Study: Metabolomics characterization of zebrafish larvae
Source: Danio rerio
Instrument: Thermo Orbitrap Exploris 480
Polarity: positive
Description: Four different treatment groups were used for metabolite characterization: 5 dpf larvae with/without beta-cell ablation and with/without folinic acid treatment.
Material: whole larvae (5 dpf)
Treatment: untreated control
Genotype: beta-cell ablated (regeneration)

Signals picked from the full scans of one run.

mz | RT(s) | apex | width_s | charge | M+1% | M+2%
174.896 | 586 | 7.6e4 | 29 | - | - | -
87.092 | 587 | 2.6e5 | 64 | 1 | 5 | -
101.071 | 587 | 2.5e5 | 57 | 1 | 5 | -
128.118 | 587 | 9.4e4 | 59 | - | - | -
266.160 | 589 | 7.6e4 | 14 | - | - | -
265.112 | 600 | 2.6e5 | 18 | - | - | -
75.055 | 607 | 7.4e4 | 70 | - | - | -
103.087 | 610 | 2.6e5 | 56 | 1 | 5 | -
114.066 | 610 | 5.3e5 | 12 | - | - | -
170.146 | 616 | 2.0e5 | 11 | - | - | -
156.077 | 617 | 7.0e5 | 14 | - | - | -
179.128 | 619 | 4.6e5 | 11 | 2 | 18 | -
114.066 | 621 | 5.7e5 | 11 | - | - | -
124.087 | 622 | 7.1e5 | 14 | - | - | -
118.086 | 626 | 4.4e5 | 48 | - | - | -
220.647 | 627 | 1.1e5 | 11 | 2 | 22 | -
111.092 | 627 | 9.3e4 | 204 | - | - | -
119.082 | 627 | 9.0e4 | 53 | - | - | -
77.091 | 628 | 3.3e5 | 18 | - | - | -
95.115 | 631 | 4.3e5 | 17 | - | - | -
77.091 | 631 | 3.9e5 | 3 | - | - | -
147.113 | 632 | 3.8e5 | 3 | - | - | -
124.087 | 633 | 6.9e5 | 6 | - | - | -
118.086 | 634 | 6.7e5 | 3 | - | - | -
114.066 | 634 | 5.5e5 | 6 | - | - | -
369.250 | 636 | 6.5e5 | 4 | 1 | 19 | -
227.655 | 636 | 1.4e5 | 5 | 2 | 25 | -
111.055 | 636 | 9.0e4 | 79 | - | - | -
399.145 | 637 | 3.1e5 | 8 | 1 | 19 | -
161.128 | 637 | 3.1e5 | 8 | 1 | 9 | -
90.095 | 637 | 1.8e5 | 13 | - | - | -
508.003 | 637 | 1.4e5 | 46 | - | - | -
169.094 | 637 | 1.1e5 | 8 | - | - | -
279.686 | 637 | 1.0e5 | 7 | 2 | 35 | -
255.098 | 637 | 7.9e4 | 78 | - | - | -
129.102 | 637 | 7.3e4 | 10 | - | - | -
154.124 | 637 | 5.5e5 | 8 | - | - | -
137.103 | 637 | 5.2e5 | 8 | - | - | -
84.081 | 637 | 4.0e5 | 11 | 1 | 6 | -
102.091 | 637 | 3.5e5 | 13 | 1 | 6 | -
116.071 | 637 | 3.1e5 | 11 | - | - | -
191.077 | 637 | 1.6e5 | 11 | - | - | -
115.087 | 637 | 1.3e5 | 11 | - | - | -
108.105 | 637 | 1.2e5 | 11 | - | - | -
268.104 | 637 | 9.7e4 | 109 | - | - | -
190.013 | 637 | 9.5e4 | 7 | - | - | -
154.130 | 637 | 9.1e4 | 8 | - | - | -
153.120 | 637 | 8.5e4 | 8 | - | - | -
245.081 | 637 | 7.5e4 | 13 | - | - | -
99.092 | 638 | 1.4e5 | 15 | - | - | -
85.076 | 639 | 4.8e5 | 3 | - | - | -
124.087 | 639 | 1.6e5 | 3 | - | - | -
87.092 | 639 | 1.5e5 | 3 | - | - | -
103.087 | 639 | 1.2e5 | 5 | - | - | -
101.071 | 639 | 1.2e5 | 3 | - | - | -
114.066 | 639 | 5.1e5 | 6 | - | - | -
204.134 | 639 | 2.6e5 | 51 | 1 | 9 | -
274.013 | 640 | 2.5e5 | 27 | - | - | -
175.144 | 640 | 9.9e4 | 13 | - | - | -
252.144 | 640 | 9.3e4 | 38 | - | - | -
155.131 | 640 | 9.2e4 | 5 | - | - | -
252.109 | 640 | 9.0e4 | 104 | - | - | -
262.201 | 640 | 7.5e4 | 106 | - | - | -
156.042 | 641 | 1.2e5 | 147 | - | - | -
72.081 | 642 | 6.0e5 | 8 | - | - | -
89.107 | 642 | 5.3e5 | 8 | 1 | 6 | -
200.185 | 642 | 9.1e4 | 41 | - | - | -
89.107 | 644 | 5.1e5 | 9 | - | - | -
72.081 | 644 | 6.2e5 | 8 | - | - | -
272.018 | 644 | 6.1e5 | 27 | - | - | -
82.053 | 644 | 1.2e5 | 16 | - | - | -
325.161 | 644 | 1.1e5 | 11 | 1 | 17 | -
186.058 | 644 | 9.5e4 | 44 | - | - | -
189.135 | 645 | 7.0e5 | 10 | 1 | 8 | -
184.124 | 646 | 2.0e5 | 10 | - | - | -
197.101 | 646 | 1.4e5 | 13 | - | - | -
176.116 | 646 | 1.3e5 | 10 | - | - | -
127.098 | 646 | 1.3e5 | 13 | - | - | -
130.098 | 647 | 4.8e5 | 14 | 1 | 6 | -
138.105 | 647 | 8.1e4 | 12 | - | - | -
152.082 | 647 | 7.4e4 | 210 | - | - | -
76.088 | 648 | 9.1e4 | 70 | - | - | -
199.200 | 649 | 1.9e5 | 43 | - | - | -
172.153 | 649 | 1.3e5 | 100 | - | - | -
114.066 | 649 | 4.8e5 | 15 | - | - | -
189.173 | 650 | 9.3e4 | 34 | - | - | -
182.173 | 651 | 2.8e5 | 43 | - | - | -
198.190 | 651 | 2.8e5 | 43 | - | - | -
74.096 | 651 | 2.5e5 | 18 | - | - | -
94.111 | 651 | 1.0e5 | 70 | - | - | -
89.107 | 653 | 4.9e5 | 3 | - | - | -
74.096 | 656 | 2.4e5 | 6 | - | - | -
140.002 | 657 | 4.8e5 | 67 | - | - | -
194.118 | 657 | 2.8e5 | 146 | - | - | -
114.066 | 658 | 4.6e5 | 9 | - | - | -
136.062 | 660 | 2.1e5 | 115 | - | - | -
111.055 | 660 | 7.5e4 | 59 | - | - | -
100.112 | 661 | 1.9e5 | 41 | - | - | -
146.980 | 661 | 9.7e4 | 104 | - | - | -
74.096 | 661 | 2.6e5 | 3 | - | - | -
